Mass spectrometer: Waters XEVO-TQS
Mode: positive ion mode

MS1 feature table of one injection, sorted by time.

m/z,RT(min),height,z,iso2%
400.133,14.46,2.9e6,-,-
170.785,14.46,2.6e6,-,-
428.297,14.46,2.5e6,-,-
114.898,14.49,2.4e6,-,-
172.613,14.49,2.4e6,-,-
281.868,14.49,2.0e6,-,-
114.016,14.52,3.4e6,-,-
114.772,14.52,3.1e6,-,-
371.654,14.52,2.9e6,-,-
163.162,14.52,2.5e6,-,-
388.351,14.56,2.4e6,-,-
355.524,14.56,2.4e6,-,-
400.007,14.56,2.0e6,-,-
353.759,14.56,1.8e6,-,-
368.314,14.59,2.4e6,-,-
307.701,14.62,2.6e6,-,-
428.423,14.62,2.6e6,-,-
488.092,14.62,2.3e6,-,-
312.868,14.62,2.2e6,-,-
457.533,14.66,3.4e6,-,-
188.995,14.66,2.6e6,-,-
268.069,14.66,2.5e6,-,-
414.184,14.66,2.4e6,-,-
414.499,14.69,3.0e6,-,-
387.721,14.69,2.4e6,-,-
283.128,14.69,2.3e6,-,-
372.032,14.72,3.0e6,-,-
369.007,14.72,2.8e6,-,-
414.310,14.72,2.4e6,-,-
355.461,14.72,2.1e6,-,-
340.843,14.79,2.9e6,-,-
148.418,14.79,2.9e6,-,-
